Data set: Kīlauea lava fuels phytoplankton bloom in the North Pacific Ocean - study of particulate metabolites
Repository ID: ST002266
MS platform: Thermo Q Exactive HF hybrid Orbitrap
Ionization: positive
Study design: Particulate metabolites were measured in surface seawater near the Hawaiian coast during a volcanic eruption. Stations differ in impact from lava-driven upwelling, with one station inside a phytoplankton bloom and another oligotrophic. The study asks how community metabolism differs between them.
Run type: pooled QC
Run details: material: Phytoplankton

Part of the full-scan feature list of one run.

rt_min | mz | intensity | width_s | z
0.51 | 136.0870 | 4.7e5 | 2 | -
0.51 | 110.0716 | 4.4e5 | 2 | -
0.51 | 101.0714 | 4.2e5 | 2 | -
0.51 | 125.0823 | 2.5e5 | 2 | -
0.53 | 354.0332 | 1.6e5 | 3 | -
0.53 | 200.9918 | 1.1e5 | 3 | -
0.53 | 127.9668 | 9.6e4 | 3 | -
0.53 | 174.9765 | 9.1e4 | 3 | -
0.53 | 172.0186 | 8.6e4 | 3 | -
0.53 | 190.9874 | 7.6e4 | 2 | -
0.53 | 125.9612 | 7.3e4 | 3 | -
0.53 | 98.9846 | 6.2e4 | 3 | -
0.53 | 168.9402 | 5.6e4 | 2 | -
0.54 | 150.0142 | 4.5e5 | 3 | -
0.54 | 227.9828 | 3.0e5 | 3 | -
0.54 | 231.1162 | 2.1e5 | 4 | -
0.54 | 204.9671 | 1.6e5 | 3 | -
0.54 | 278.0271 | 1.4e5 | 3 | -
0.54 | 195.1208 | 1.2e5 | 3 | -
0.54 | 102.0554 | 9.0e4 | 4 | -
0.54 | 155.9906 | 8.1e4 | 3 | -
0.54 | 104.0710 | 7.1e4 | 2 | -
0.54 | 146.0387 | 5.9e4 | 3 | -
0.54 | 125.0235 | 5.3e4 | 3 | -
0.55 | 173.0302 | 3.6e5 | 3 | -
0.55 | 130.0864 | 1.6e5 | 4 | -
0.55 | 174.9946 | 1.0e5 | 3 | -
0.55 | 135.0441 | 1.0e5 | 4 | -
0.55 | 136.0758 | 7.6e4 | 2 | -
0.55 | 98.0605 | 7.3e4 | 4 | -
0.55 | 222.1123 | 7.3e4 | 2 | -
0.55 | 223.0963 | 5.6e4 | 4 | -
0.55 | 200.1465 | 5.4e4 | 2 | -
0.55 | 149.0962 | 5.4e4 | 4 | -
0.55 | 122.0965 | 5.2e4 | 3 | -
0.55 | 119.0494 | 3.9e4 | 2 | -
0.56 | 129.0912 | 6.6e5 | 3 | 1
0.56 | 101.0601 | 5.7e5 | 5 | -
0.56 | 113.0600 | 5.2e5 | 3 | -
0.56 | 97.0653 | 5.1e5 | 5 | -
0.56 | 94.0656 | 4.5e5 | 3 | -
0.56 | 96.0029 | 4.3e5 | 3 | -
0.56 | 111.0808 | 4.1e5 | 3 | -
0.56 | 95.0189 | 4.0e5 | 3 | -
0.56 | 127.0755 | 3.9e5 | 3 | -
0.56 | 143.1067 | 3.8e5 | 3 | -
0.56 | 114.0916 | 3.4e5 | 4 | -
0.56 | 99.0445 | 2.4e5 | 4 | -
0.56 | 125.0599 | 2.0e5 | 3 | -
0.56 | 153.1274 | 1.5e5 | 4 | -
0.56 | 260.9538 | 1.3e5 | 2 | -
0.56 | 109.0652 | 1.3e5 | 2 | -
0.56 | 213.9254 | 1.1e5 | 3 | -
0.56 | 96.0530 | 1.1e5 | 3 | -
0.56 | 155.1067 | 1.0e5 | 4 | -
0.56 | 259.1474 | 9.1e4 | 2 | -
0.56 | 126.9825 | 8.5e4 | 2 | -
0.56 | 237.9377 | 7.3e4 | 3 | -
0.56 | 196.0169 | 7.0e4 | 3 | -
0.56 | 184.0427 | 6.6e4 | 4 | -
0.56 | 157.0863 | 6.4e4 | 2 | -
0.56 | 161.0057 | 6.3e4 | 2 | -
0.56 | 169.1224 | 6.0e4 | 4 | -
0.56 | 133.0648 | 5.5e4 | 4 | -
0.57 | 102.0918 | 6.9e5 | 3 | -
0.57 | 122.0603 | 3.6e5 | 3 | -
0.60 | 409.9201 | 7.2e5 | 3 | -
0.60 | 128.4949 | 7.0e5 | 3 | -
0.61 | 173.9902 | 6.7e5 | 4 | -
0.69 | 682.4961 | 7.3e5 | 2 | -
0.69 | 726.4805 | 6.9e5 | 2 | -
0.69 | 444.6738 | 6.6e5 | 4 | -
0.69 | 252.8011 | 6.6e5 | 6 | -
0.69 | 233.8718 | 6.5e5 | 8 | -
0.69 | 173.9161 | 6.3e5 | 11 | -
0.69 | 250.8394 | 6.0e5 | 6 | -
0.69 | 291.8302 | 6.0e5 | 2 | -
0.69 | 238.8205 | 5.8e5 | 2 | -
0.69 | 422.6807 | 5.8e5 | 2 | -
0.70 | 654.5584 | 7.0e5 | 5 | -
0.70 | 436.7043 | 6.8e5 | 3 | -
0.70 | 532.6501 | 6.8e5 | 2 | -
0.70 | 712.5185 | 6.6e5 | 3 | -
0.70 | 112.8960 | 6.5e5 | 5 | -
0.70 | 494.6638 | 6.2e5 | 2 | -
0.70 | 306.8077 | 6.0e5 | 4 | -
0.70 | 482.6804 | 5.9e5 | 3 | -
0.70 | 112.0065 | 5.9e5 | 14 | -
0.70 | 202.8740 | 5.7e5 | 5 | -
0.70 | 598.5956 | 5.6e5 | 3 | -
0.70 | 320.7872 | 5.6e5 | 4 | -
0.70 | 169.9644 | 5.1e5 | 4 | -
0.70 | 650.5653 | 4.9e5 | 4 | -
0.70 | 225.9258 | 4.4e5 | 5 | -
0.70 | 185.0233 | 3.2e5 | 13 | -
0.71 | 200.8769 | 7.2e5 | 5 | -
0.71 | 210.9057 | 6.9e5 | 2 | -
0.71 | 124.0374 | 5.3e5 | 13 | -
0.71 | 260.8329 | 5.0e5 | 5 | -
0.71 | 107.9671 | 4.5e5 | 2 | -
